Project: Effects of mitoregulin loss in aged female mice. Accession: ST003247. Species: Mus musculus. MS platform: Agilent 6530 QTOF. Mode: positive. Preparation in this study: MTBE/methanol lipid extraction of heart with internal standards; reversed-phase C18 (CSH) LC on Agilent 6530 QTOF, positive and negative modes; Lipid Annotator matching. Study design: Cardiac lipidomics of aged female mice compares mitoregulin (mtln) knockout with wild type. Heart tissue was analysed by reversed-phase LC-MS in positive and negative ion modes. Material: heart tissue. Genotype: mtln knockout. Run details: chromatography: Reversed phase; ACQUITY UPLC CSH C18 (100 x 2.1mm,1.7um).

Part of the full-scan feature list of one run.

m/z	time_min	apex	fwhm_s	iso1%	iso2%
951.915	14.75	1.2e4	4	-	-
952.904	14.75	5.3e3	3	-	-
883.824	14.75	4.6e3	3	-	-
979.926	14.75	4.5e3	8	-	-
806.795	14.75	4.2e3	6	68	-
1061.959	14.75	4.2e3	9	-	-
886.816	14.75	2.7e3	4	54	-
356.353	14.75	2.4e3	26	36	-
1297.196	14.75	2.1e3	9	98	60
843.757	14.75	1.9e3	14	-	-
1205.049	14.75	1.7e3	6	98	-
1054.979	14.77	2.3e4	6	72	-
1068.994	14.77	2.2e4	6	75	-
966.891	14.77	2.0e4	10	56	-
940.871	14.77	1.4e4	9	62	-
1059.001	14.77	1.2e4	8	84	-
832.815	14.77	9.2e3	5	66	24
1060.969	14.77	6.9e3	4	-	-
1050.975	14.77	5.8e3	7	66	-
344.230	14.77	5.4e3	27	-	-
316.322	14.78	9.1e3	26	-	-
1024.955	14.78	6.1e3	9	64	-
858.828	14.78	5.9e3	4	57	-
1104.989	14.78	5.1e3	10	78	-
388.256	14.78	2.5e3	33	-	-
1010.918	14.79	2.0e4	10	63	-
1092.992	14.79	4.9e3	4	-	-
304.133	14.79	4.4e3	19	-	-
1119.009	14.79	3.9e3	11	87	-
835.611	14.79	2.3e3	11	-	-
1131.002	14.79	2.0e3	8	-	-
1129.015	14.79	1.9e3	9	-	-
864.843	14.80	1.9e4	4	58	24
921.868	14.80	1.2e4	6	-	-
1080.989	14.80	5.2e3	11	80	-
895.836	14.80	4.6e3	5	-	-
1155.033	14.80	3.1e3	8	84	-
492.407	14.80	3.1e3	27	41	-
1181.047	14.80	3.1e3	9	78	-
869.781	14.80	2.9e3	11	71	81
927.827	14.80	1.9e3	6	-	-
916.882	14.81	2.3e4	5	62	-
890.863	14.81	2.2e4	5	57	-
820.813	14.81	9.0e3	5	69	32
838.821	14.81	8.4e3	4	58	-
1000.951	14.81	7.9e3	6	66	-
1095.007	14.81	5.0e3	9	74	-
1107.005	14.81	4.4e3	8	65	-
846.830	14.83	1.6e4	4	61	-
1036.938	14.83	1.4e4	8	68	-
942.889	14.83	1.3e4	6	63	-
225.209	14.83	1.2e4	14	14	-
998.916	14.83	1.1e4	6	65	-
211.194	14.83	6.8e3	14	17	38
283.176	14.83	6.0e3	33	-	-
1026.974	14.83	5.6e3	6	59	-
848.806	14.83	4.2e3	4	-	-
1121.022	14.83	3.4e3	6	74	-
883.796	14.83	3.1e3	4	-	-
1088.990	14.83	2.6e3	9	84	-
1103.010	14.83	2.5e3	6	-	-
981.903	14.83	1.8e3	5	-	-
993.919	14.84	1.3e4	7	-	-
968.897	14.84	9.5e3	7	-	-
1062.967	14.84	6.5e3	7	79	-
1279.183	14.84	4.1e3	11	104	55
1076.991	14.84	4.1e3	7	82	-
1052.989	14.84	3.9e3	4	57	-
897.802	14.84	3.3e3	7	-	-
911.844	14.84	3.1e3	4	-	-
811.626	14.84	3.1e3	5	-	-
332.165	14.84	3.0e3	15	-	-
924.833	14.84	2.7e3	5	-	-
515.427	14.84	2.4e3	10	-	-
501.411	14.84	2.4e3	15	-	-
812.643	14.84	2.3e3	5	-	-
1244.148	14.84	1.7e3	11	103	-
1030.974	14.85	2.2e4	9	75	32
1005.961	14.85	7.7e3	9	-	-
239.224	14.85	7.4e3	14	18	30
1083.006	14.85	6.3e3	5	73	-
963.909	14.85	5.8e3	4	-	-
910.858	14.85	5.6e3	9	-	-
326.255	14.85	1.9e3	22	-	-
266.244	14.85	1.7e3	13	-	-
935.889	14.86	2.4e4	3	-	-
1044.991	14.86	2.1e4	4	69	29
1012.935	14.86	2.1e4	4	-	-
1056.993	14.86	2.0e4	6	79	-
1072.013	14.86	1.5e4	3	-	-
892.928	14.90	1.5e4	5	-	-
316.331	14.90	8.4e3	4	-	-
903.875	14.90	4.9e3	4	-	-
391.300	14.90	3.5e3	4	-	-
1055.058	14.90	3.0e3	4	68	-
824.829	14.90	2.9e3	5	-	-
1109.082	14.90	2.5e3	4	-	-
853.852	14.90	2.4e3	4	55	-
369.368	14.90	1.9e3	8	-	-
944.967	14.91	2.3e4	4	62	-
976.996	14.91	7.7e3	5	60	-
866.892	14.91	7.0e3	4	58	-
822.869	14.91	6.9e3	5	65	-
950.952	14.91	4.7e3	4	-	-
894.916	14.91	4.6e3	5	-	-
227.213	14.91	4.3e3	8	-	-
1030.048	14.91	4.0e3	8	-	-
880.879	14.91	3.3e3	4	-	-
879.866	14.91	3.2e3	4	-	-
252.235	14.91	2.8e3	5	-	-
172.883	14.91	2.3e3	16	-	-
326.265	14.91	1.9e3	4	-	-
1111.093	14.91	1.7e3	4	-	-
875.899	14.92	1.6e4	5	-	-
239.155	14.93	1.6e4	4	12	-
239.231	14.93	8.1e3	10	16	-
1041.034	14.93	4.6e3	5	66	-
289.304	14.93	4.5e3	9	-	-
905.899	14.93	3.0e3	3	-	-
317.336	14.93	2.2e3	6	-	-
778.627	14.93	1.8e3	3	50	-
165.049	14.93	1.7e3	31	-	-
225.215	14.94	1.3e4	10	-	-
990.996	14.94	8.8e3	4	-	-
647.488	14.94	8.5e3	3	-	-
1060.065	14.94	8.1e3	4	-	-
936.949	14.94	7.1e3	4	64	38
1033.041	14.94	5.8e3	4	-	-
964.966	14.94	5.8e3	3	-	-
996.978	14.94	3.2e3	4	-	-
991.986	14.94	3.2e3	4	-	-
332.175	14.94	2.9e3	4	-	-
515.444	14.94	2.3e3	3	-	-
913.881	14.94	2.2e3	3	-	-
238.220	14.94	1.7e3	9	-	-
213.196	14.96	2.5e3	9	-	-
344.245	14.98	5.6e3	9	19	-
900.884	14.98	5.2e3	3	-	-
388.278	14.98	2.3e3	3	-	-
288.302	14.99	2.1e4	4	-	-
920.994	14.99	2.0e4	3	-	-
239.157	14.99	1.6e4	5	14	-
318.164	14.99	5.7e3	3	-	-
330.353	14.99	2.5e3	3	-	-
850.927	15.00	1.6e4	3	-	-
922.010	15.00	1.3e4	5	-	-
316.335	15.00	8.9e3	5	-	-
283.187	15.00	6.6e3	9	28	-
256.186	15.00	4.8e3	3	-	-
228.112	15.00	2.7e3	10	-	-
501.440	15.00	2.4e3	4	-	-
967.960	15.00	2.1e3	3	-	-
289.126	15.02	3.1e3	9	-	-
928.952	15.02	2.3e3	3	-	-
217.111	15.02	2.2e3	11	-	-
266.253	15.02	1.8e3	9	-	-
1036.078	15.02	1.7e3	3	-	-
242.293	15.03	2.9e3	5	-	-
923.898	15.04	1.7e3	4	-	-
1000.999	15.07	9.0e3	4	-	-
1033.034	15.07	6.2e3	4	74	-
992.964	15.07	2.3e3	3	-	-
939.863	15.07	2.2e3	5	-	-
941.872	15.07	1.8e3	6	-	-
956.904	15.07	1.8e3	4	-	-
954.879	15.07	1.8e3	6	-	-
663.462	15.07	1.7e3	6	57	-
878.898	15.09	1.6e4	5	60	21
1246.171	15.09	5.8e3	4	97	-
1020.015	15.09	5.2e3	4	-	-
979.903	15.09	2.7e3	7	-	-
1021.001	15.09	2.5e3	4	-	-
967.890	15.09	2.4e3	6	-	-
1269.174	15.09	2.2e3	4	47	33
982.905	15.09	2.1e3	8	-	-
904.915	15.10	2.4e4	5	68	-
930.929	15.10	7.3e3	6	68	-
1233.152	15.10	2.7e3	5	99	58
240.154	15.10	2.3e3	14	22	-
284.178	15.10	2.0e3	71	-	-
1115.079	15.10	1.7e3	6	69	-
962.992	15.11	1.1e4	6	66	-
1015.021	15.11	3.8e3	6	74	-
330.339	15.11	2.6e3	16	-	-
1097.033	15.11	2.6e3	3	79	-
1193.124	15.11	2.2e3	6	87	-
1173.074	15.11	1.7e3	4	89	-
989.009	15.12	1.3e4	6	72	-
647.470	15.12	7.1e3	11	-	-
1123.052	15.12	4.6e3	4	85	-
289.115	15.12	3.3e3	37	-	-
213.190	15.12	2.6e3	156	-	-
515.431	15.12	2.2e3	7	-	-
981.903	15.12	2.1e3	6	-	-
1207.136	15.12	1.9e3	4	78	-
1007.944	15.12	1.8e3	8	-	-
918.931	15.13	1.9e4	5	64	27
892.914	15.13	1.4e4	7	-	-
944.940	15.13	5.7e3	4	75	-
894.913	15.13	3.2e3	4	-	-
549.515	15.13	2.8e3	13	-	-
1149.072	15.13	1.9e3	4	65	-
1113.090	15.13	1.7e3	7	-	-
238.213	15.13	1.7e3	32	-	-
764.588	15.15	8.1e3	11	54	-
1029.027	15.15	4.7e3	4	75	-
1224.139	15.15	2.4e3	4	57	-
995.921	15.15	1.9e3	6	74	-
1175.089	15.15	1.8e3	6	76	-
976.996	15.16	1.4e4	8	68	27
1345.252	15.16	9.5e3	4	111	56
1073.068	15.16	4.4e3	5	78	36
1061.070	15.16	3.9e3	4	70	37
1087.085	15.16	3.7e3	5	81	-
1329.253	15.16	2.2e3	4	118	-
983.917	15.16	1.9e3	8	-	-
1003.018	15.17	1.6e4	4	74	32
906.941	15.17	1.1e4	4	-	-
1047.054	15.17	4.1e3	4	80	-
958.962	15.17	4.0e3	4	-	-
1137.077	15.17	1.9e3	4	-	-
1008.931	15.17	1.7e3	5	98	-
932.956	15.18	1.3e4	4	-	-
1126.082	15.18	5.4e3	3	-	-
1336.281	15.18	2.0e3	4	-	-
1044.052	15.18	1.8e3	7	-	-
300.205	15.19	9.4e3	12	-	-
1017.056	15.19	6.3e3	6	-	-
992.040	15.19	4.2e3	4	-	-
1099.071	15.19	3.2e3	8	76	-
228.108	15.19	2.7e3	12	23	-
920.958	15.21	7.3e3	5	-	-
1043.072	15.21	1.9e3	4	-	-
326.258	15.21	1.8e3	13	-	-
946.980	15.22	9.1e3	3	68	-
501.417	15.22	2.4e3	12	-	-
1139.109	15.22	2.2e3	5	74	-
922.984	15.22	2.0e3	6	-	-
898.814	15.22	1.8e3	4	-	-
1031.064	15.23	7.4e3	4	72	-
648.479	15.23	3.3e3	4	-	-
1057.083	15.23	2.3e3	4	75	-
1291.223	15.24	7.3e3	3	99	52
548.512	15.24	7.0e3	12	-	-
1005.044	15.24	6.5e3	5	-	-
778.608	15.24	1.7e3	6	51	-
1007.039	15.25	2.0e3	4	-	-
1197.171	15.25	1.9e3	5	-	-
1223.191	15.25	1.8e3	4	93	-
1153.107	15.26	4.7e3	4	-	-
1237.197	15.26	1.8e3	4	-	-
226.212	15.28	1.9e3	70	-	-
974.985	15.29	4.9e3	6	77	40
948.971	15.29	3.9e3	9	81	-
241.224	15.29	2.6e3	16	-	-
317.324	15.29	2.6e3	154	-	-
1000.998	15.29	2.5e3	5	-	-
1059.071	15.31	3.0e3	6	83	44
240.152	15.31	2.3e3	12	-	-
1034.037	15.31	2.1e3	6	-	-
1033.053	15.32	3.0e3	11	-	-
1359.242	15.32	2.8e3	4	102	56
1015.010	15.32	2.5e3	6	80	-
1155.104	15.32	2.4e3	6	93	-
876.802	15.32	2.0e3	45	-	-
988.994	15.34	4.3e3	6	65	-
962.977	15.34	2.9e3	7	74	-
1181.119	15.34	2.3e3	7	75	-
1047.068	15.34	2.0e3	13	66	-
1074.083	15.36	1.8e3	9	-	-
1003.013	15.37	3.4e3	4	78	-
1029.026	15.37	2.5e3	4	85	-
976.996	15.38	2.0e3	6	74	-
680.482	15.39	2.4e3	144	-	-
1017.025	15.41	2.8e3	6	82	-
1087.098	15.41	2.3e3	8	76	-
1113.120	15.41	1.9e3	8	-	-
1043.044	15.42	2.8e3	4	83	-
751.562	15.42	2.8e3	142	-	-
764.575	15.43	8.0e3	141	-	-
1101.118	15.43	1.7e3	8	92	-
1127.136	15.44	1.8e3	6	72	-
1057.060	15.45	2.8e3	6	82	-
172.883	15.45	2.8e3	146	-	-
1031.043	15.45	2.6e3	4	92	42
121.122	15.47	4.5e3	188	-	-
289.293	15.49	4.6e3	156	-	-
1045.057	15.49	2.6e3	7	78	-
1071.075	15.50	2.3e3	5	80	-
1505.354	15.51	2.3e3	4	100	67
648.463	15.52	3.2e3	139	-	-
1129.152	15.52	1.8e3	8	76	48
1059.072	15.54	2.5e3	6	81	40
1085.090	15.54	2.2e3	6	89	-
663.455	15.55	1.9e3	141	-	-
1099.107	15.57	1.7e3	6	83	-
1074.093	15.58	1.7e3	6	-	-
288.290	15.60	2.2e4	154	-	-
1573.417	15.61	4.2e3	5	125	81
228.105	15.62	3.5e3	142	-	-
316.321	15.69	1.0e4	154	-	-
1201.153	15.74	1.7e3	6	96	57
107.967	15.76	3.1e3	146	-	-
330.335	15.86	2.8e3	140	-	-
326.253	16.01	1.8e3	7	-	-
284.177	16.22	1.8e3	49	-	-
266.244	16.24	1.8e3	80	-	-
356.352	16.35	2.7e3	154	-	-
216.923	16.37	2.3e3	127	-	-
548.504	16.47	8.6e3	141	-	-
132.139	16.61	2.7e3	147	-	-
338.341	16.76	1.8e3	139	-	-
300.145	16.79	1.7e3	59	-	-
358.368	16.84	2.7e3	155	27	-
549.507	17.02	3.6e3	140	-	-
487.393	17.21	2.2e3	138	-	-
515.425	17.23	3.5e3	140	-	-
332.164	17.23	3.0e3	141	-	-
529.441	17.27	2.6e3	140	40	-
391.285	17.30	4.7e3	141	-	-
478.389	17.31	4.1e3	141	-	-
266.243	17.34	2.1e3	71	30	-
492.405	17.37	3.2e3	142	-	-
326.255	17.37	2.0e3	141	-	-
131.162	17.38	8.5e3	193	-	-
388.255	17.40	2.6e3	144	-	-
252.228	17.44	2.6e3	154	-	-
318.148	17.46	4.5e3	140	-	-
501.409	17.46	3.4e3	141	-	-
240.228	17.49	1.7e3	65	-	-
331.161	17.50	1.9e4	154	-	-
241.222	17.50	3.3e3	141	-	-
227.206	17.54	4.3e3	153	-	-
104.134	17.55	7.5e3	197	-	-
225.209	17.59	1.3e4	154	15	-
239.224	17.59	1.0e4	154	-	-
242.284	17.60	4.9e3	156	22	-
113.107	17.61	2.8e3	21	-	-
132.139	17.61	2.6e3	38	-	-
261.131	17.62	1.5e4	104	11	-
305.157	17.62	4.8e3	47	-	-
210.978	17.62	1.7e3	11	-	-
217.104	17.64	2.0e4	51	11	-
226.951	17.64	7.9e3	6	-	-
233.079	17.64	2.9e3	4	-	-
527.158	17.64	2.4e3	4	-	-
277.106	17.64	2.3e3	9	-	-
566.889	17.64	2.1e3	5	-	-
498.901	17.64	2.0e3	6	-	-
158.963	17.64	1.9e3	9	-	-
365.106	17.66	4.6e3	6	18	-
430.916	17.66	2.4e3	6	-	-
362.926	17.66	2.3e3	6	-	-
526.362	17.66	1.8e3	6	58	-
146.163	17.67	6.2e3	5	11	-
140.068	17.70	1.7e3	8	-	-
225.210	17.81	2.0e3	9	-	-
